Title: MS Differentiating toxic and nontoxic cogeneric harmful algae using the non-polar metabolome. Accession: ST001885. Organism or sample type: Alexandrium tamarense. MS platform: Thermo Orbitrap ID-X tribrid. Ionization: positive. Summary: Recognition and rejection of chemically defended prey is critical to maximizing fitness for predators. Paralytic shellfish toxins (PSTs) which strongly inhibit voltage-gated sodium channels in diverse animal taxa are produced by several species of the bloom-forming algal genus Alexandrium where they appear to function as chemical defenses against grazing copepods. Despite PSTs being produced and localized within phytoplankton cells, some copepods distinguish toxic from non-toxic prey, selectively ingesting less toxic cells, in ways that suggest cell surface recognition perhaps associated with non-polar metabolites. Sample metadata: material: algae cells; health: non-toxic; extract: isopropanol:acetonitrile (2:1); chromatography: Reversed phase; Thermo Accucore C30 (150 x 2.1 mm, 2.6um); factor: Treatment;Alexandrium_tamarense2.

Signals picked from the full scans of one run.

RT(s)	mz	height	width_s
44	284.047	1.2e6	3
44	151.035	4.7e6	3
44	170.066	4.2e6	3
44	223.989	2.4e6	3
44	242.000	1.9e6	3
44	252.144	1.4e6	4
44	265.016	1.0e6	3
44	152.036	8.1e5	3
45	192.159	4.8e6	4
45	245.113	2.7e6	4
45	254.987	1.3e6	3
45	274.018	1.3e6	3
45	202.180	1.0e6	4
45	231.971	1.0e6	3
45	166.086	8.4e5	4
45	190.056	7.9e5	3
45	614.385	7.0e5	5
45	194.118	9.5e5	4
45	298.012	8.2e5	2
46	285.145	4.8e6	4
46	652.411	4.6e6	4
46	349.183	4.6e6	3
46	393.210	4.2e6	3
46	696.438	3.4e6	4
46	153.034	2.9e6	5
46	213.091	2.9e6	4
46	171.044	2.7e6	5
46	437.236	2.2e6	3
46	740.464	2.1e6	4
46	184.032	2.0e6	2
46	784.490	1.5e6	4
46	481.262	1.5e6	3
46	525.288	1.3e6	3
46	569.314	1.1e6	3
46	267.014	1.0e6	4
46	828.516	9.0e5	4
46	489.314	9.0e5	4
46	604.354	8.7e5	4
46	872.543	8.3e5	4
46	308.041	8.1e5	4
46	174.149	7.9e5	4
46	285.025	7.7e5	3
46	179.074	7.5e5	4
46	692.406	7.4e5	4
46	311.108	4.9e6	2
46	341.037	3.3e6	3
46	305.157	2.4e6	3
46	260.113	2.2e6	4
46	331.008	1.4e6	2
46	333.005	1.0e6	2
46	261.131	9.6e5	3
46	648.380	7.0e5	4
47	371.228	4.7e6	3
47	300.202	3.4e6	3
47	321.137	2.3e6	3
47	239.149	2.2e6	3
47	313.105	1.7e6	2
47	352.066	1.6e6	3
47	372.259	1.3e6	3
47	409.183	1.3e6	3
47	365.157	1.1e6	3
47	415.254	1.1e6	4
47	416.285	9.7e5	3
47	231.048	9.4e5	3
47	329.134	8.7e5	5
47	195.123	7.5e5	3
47	701.494	7.4e5	2
47	465.046	7.0e5	2
47	453.845	2.1e6	3
47	169.110	9.9e5	2
47	308.186	9.3e5	3
47	905.680	8.8e5	3
47	696.538	8.1e5	2
48	216.123	3.5e6	3
48	287.149	3.0e6	4
48	273.133	1.7e6	4
48	348.165	1.3e6	4
48	199.096	1.3e6	3
48	331.175	1.2e6	7
48	278.160	1.1e6	3
48	246.134	8.6e5	3
49	348.202	4.9e6	8
49	230.139	4.7e6	3
49	260.149	4.5e6	3
49	213.112	4.4e6	3
49	362.181	2.8e6	5
49	420.223	2.5e6	7
49	195.102	1.8e6	4
49	177.091	1.7e6	3
49	350.217	1.6e6	5
49	318.155	1.6e6	5
49	292.175	1.6e6	4
49	243.123	1.3e6	4
49	181.086	1.0e6	5
49	276.144	1.0e6	4
49	419.210	8.7e5	4
49	233.117	8.7e5	3
49	306.155	7.4e5	4
49	286.165	3.6e6	4
49	191.107	3.4e6	4
49	288.144	2.0e6	5
49	330.155	1.3e6	6
49	219.102	1.0e6	5
49	271.118	9.4e5	4
49	359.170	9.1e5	4
49	390.176	8.8e5	4
49	316.139	7.8e5	3
50	302.160	5.2e6	4
50	299.149	4.9e6	6
50	372.202	4.6e6	8
50	244.154	4.3e6	4
50	388.197	3.9e6	7
50	209.117	3.9e6	4
50	314.196	3.9e6	7
50	271.154	3.7e6	7
50	336.202	3.3e6	4
50	344.170	3.0e6	4
50	285.133	2.5e6	4
50	297.133	2.4e6	6
50	329.159	2.3e6	5
50	237.112	2.2e6	5
50	315.144	2.0e6	4
50	400.197	2.0e6	7
50	404.191	1.8e6	6
50	225.112	1.8e6	6
50	430.207	1.6e6	6
50	258.134	1.4e6	4
50	337.165	1.4e6	7
50	386.181	1.3e6	7
50	460.218	1.3e6	7
50	360.165	1.2e6	4
50	327.144	1.2e6	5
50	353.159	1.2e6	5
50	215.128	1.2e6	4
50	165.091	1.1e6	7
50	207.102	1.1e6	6
50	300.144	1.1e6	5
50	323.148	1.1e6	7
50	345.191	1.1e6	8
50	211.097	1.0e6	3
50	203.107	9.9e5	4
50	259.154	9.5e5	6
50	416.192	9.1e5	5
50	350.181	7.6e5	4
50	242.139	7.3e5	3
50	151.035	7.1e5	3
50	402.212	4.8e6	7
50	239.128	4.2e6	6
50	272.186	3.2e6	6
50	281.138	3.1e6	5
50	374.181	2.8e6	6
50	418.207	2.7e6	6
50	169.086	2.0e6	7
50	211.133	1.9e6	5
50	320.170	1.6e6	5
50	298.165	1.5e6	4
50	163.112	1.4e6	4
50	385.186	1.1e6	8
50	449.257	1.1e6	14
50	364.197	1.1e6	9
50	262.165	1.0e6	6
50	217.122	9.8e5	5
50	317.159	9.4e5	4
50	435.242	9.3e5	6
50	256.118	9.1e5	4
50	326.196	9.0e5	5
50	560.270	8.8e5	7
50	446.202	8.5e5	4
51	286.201	5.0e6	6
51	358.186	4.4e6	6
51	253.143	4.2e6	5
51	311.185	3.5e6	9
51	314.160	3.3e6	6
51	406.243	2.9e6	10
51	342.191	2.9e6	8
51	359.206	2.8e6	4
51	378.212	2.6e6	9
51	265.143	2.6e6	6
51	251.128	2.5e6	5
51	193.122	2.2e6	5
51	221.117	2.0e6	4
51	279.159	1.9e6	9
51	309.170	1.9e6	9
51	177.127	1.8e6	4
51	235.133	1.8e6	6
51	387.201	1.6e6	6
51	474.233	1.6e6	7
51	384.202	1.6e6	7
51	179.107	1.5e6	10
51	249.149	1.5e6	6
51	406.207	1.5e6	7
51	267.123	1.5e6	6
51	448.218	1.5e6	7
51	167.107	1.4e6	9
51	321.170	1.3e6	8
51	175.112	1.2e6	6
51	181.122	1.2e6	7
51	373.222	1.2e6	8
51	371.170	1.1e6	4
51	187.112	1.1e6	4
51	442.207	1.0e6	3
51	456.223	1.0e6	7
51	171.102	9.6e5	7
51	392.191	9.3e5	5
51	486.233	8.6e5	8
51	472.218	7.9e5	4
51	429.231	7.9e5	5
51	490.228	7.9e5	6
51	342.199	7.2e5	7
51	167.070	7.1e5	4
51	201.127	7.0e5	2
51	301.165	5.3e6	4
51	376.197	5.2e6	6
51	313.165	4.6e6	6
51	392.228	4.0e6	7
51	219.138	3.9e6	4
51	504.280	3.8e6	11
51	325.165	3.6e6	7
51	472.254	3.0e6	9
51	357.191	3.0e6	6
51	490.265	2.9e6	13
51	195.138	2.9e6	6
51	444.223	2.8e6	6
51	476.249	2.8e6	7
51	462.233	2.7e6	6
51	355.175	2.7e6	5
51	458.238	2.7e6	9
51	339.180	2.6e6	9
51	295.154	2.4e6	6
51	311.149	2.3e6	6
51	414.212	2.1e6	7
51	532.275	1.9e6	8
51	361.205	1.9e6	7
51	520.275	1.9e6	9
51	341.159	1.9e6	6
51	328.175	1.9e6	7
51	256.154	1.6e6	4
51	522.364	1.5e6	4
51	464.249	1.5e6	11
51	518.260	1.5e6	7
51	293.138	1.4e6	6
51	411.201	1.4e6	4
51	506.259	1.3e6	9
51	290.196	1.2e6	6
51	263.164	1.2e6	9
51	370.186	1.2e6	7
51	367.175	1.1e6	7
51	427.233	1.1e6	10
51	484.254	1.1e6	12
51	159.117	1.0e6	7
51	516.244	1.0e6	6
51	351.180	9.6e5	10
51	530.260	9.5e5	9
51	263.128	9.4e5	5
51	273.170	9.1e5	4
51	425.217	9.1e5	12
51	408.223	8.2e5	6
51	426.212	8.2e5	6
51	284.186	8.1e5	5
51	356.170	7.8e5	4
51	189.127	7.8e5	4
51	354.191	7.8e5	6
51	556.275	7.6e5	7
51	247.133	7.5e5	4
52	460.254	4.9e6	9
52	297.170	4.7e6	9
52	328.212	4.5e6	8
52	462.270	4.4e6	16
52	327.180	4.2e6	7
52	434.238	4.0e6	9
52	432.223	3.7e6	7
52	502.265	3.1e6	8
52	516.280	3.0e6	11
52	343.175	2.6e6	7
52	488.249	2.5e6	9
52	389.236	2.3e6	7
52	450.270	2.2e6	7
52	558.291	1.6e6	10
52	478.265	1.6e6	12
52	229.143	1.6e6	5
52	183.102	1.5e6	8
52	207.138	1.4e6	8
52	544.275	1.4e6	9
52	373.205	1.3e6	5
52	381.191	1.3e6	7
52	514.265	1.2e6	8
52	504.244	1.2e6	7
52	470.238	1.2e6	9
52	401.217	1.1e6	9
52	500.249	1.1e6	10
52	289.184	1.1e6	5
52	422.238	1.1e6	9
52	246.170	1.0e6	6
52	415.233	9.7e5	10
52	365.195	9.6e5	7
52	403.216	9.5e5	8
52	307.154	9.4e5	9
52	548.270	9.2e5	6
52	270.170	8.9e5	4
52	298.201	8.8e5	3
52	492.244	8.8e5	6
52	199.133	8.7e5	5
52	410.275	7.6e5	4
52	422.275	7.5e5	6
52	291.159	7.0e5	10
52	320.207	4.3e6	4
52	534.291	1.7e6	13
52	528.280	1.5e6	10
52	385.222	1.5e6	12
52	306.191	1.3e6	8
52	399.201	1.3e6	7
52	460.271	1.2e6	3
52	197.117	1.1e6	7
52	562.286	9.9e5	10
52	574.286	9.7e5	10
53	300.217	5.2e6	6
53	341.196	4.3e6	9
53	414.249	4.2e6	12
53	486.270	3.3e6	10
53	428.228	2.9e6	9
53	369.191	2.7e6	6
53	371.206	2.6e6	8
53	370.222	2.5e6	10
53	348.238	2.5e6	4
53	323.185	2.2e6	9
53	383.206	2.0e6	9
53	334.222	2.0e6	6
53	412.233	1.7e6	10
53	426.249	1.6e6	6
53	318.227	1.4e6	10
53	475.273	1.4e6	11
53	398.217	1.3e6	9
53	590.317	1.2e6	11
53	378.249	1.2e6	7
53	387.221	1.1e6	8
53	450.233	1.1e6	8
53	505.284	1.1e6	9
53	588.301	1.0e6	11
53	401.236	9.6e5	11
53	429.248	9.2e5	12
53	191.143	7.7e5	8
53	312.189	7.6e5	3
53	372.238	5.4e6	10
53	316.212	5.3e6	9
53	444.259	4.9e6	10
53	267.159	4.1e6	7
53	342.227	4.0e6	7
53	251.164	3.1e6	6
53	233.154	3.0e6	4
53	213.149	2.9e6	4
53	356.207	2.3e6	8
53	442.243	2.3e6	8
53	491.304	1.5e6	6
53	293.175	1.5e6	8
53	413.217	1.4e6	8
53	373.186	1.3e6	8
53	225.149	1.2e6	8
53	363.221	1.1e6	7
53	522.291	1.0e6	12
53	329.215	9.4e5	6
53	491.268	9.2e5	10
53	508.275	8.0e5	11
53	618.312	7.8e5	3
53	531.299	7.5e5	10
54	313.201	3.0e6	13
54	243.159	2.3e6	4
54	171.149	1.7e6	3
54	431.247	1.5e6	11
54	604.333	1.4e6	17
54	417.231	1.4e6	9
54	572.307	1.4e6	13
54	276.181	1.1e6	7
54	287.185	9.8e5	7
54	157.086	9.2e5	12
54	440.228	7.0e5	4
55	285.170	4.4e6	9
55	546.291	1.8e6	12
55	616.333	1.1e6	11
55	395.206	9.0e5	10
55	494.296	8.4e5	10
55	454.244	7.6e5	9
55	490.301	4.6e6	14
55	392.264	3.6e6	6
55	356.243	3.6e6	6
55	355.212	2.5e6	11
55	357.227	2.0e6	6
55	397.222	1.5e6	14
55	576.301	1.4e6	12
55	542.296	1.4e6	12
55	365.196	1.1e6	4
55	369.191	1.1e6	3
55	498.270	9.5e5	12
55	345.272	8.8e5	3
55	277.180	8.1e5	14
56	488.285	4.2e6	14
56	428.264	3.1e6	13
56	281.175	3.1e6	8
56	518.296	3.1e6	11
56	343.212	3.0e6	7
56	418.280	3.0e6	17
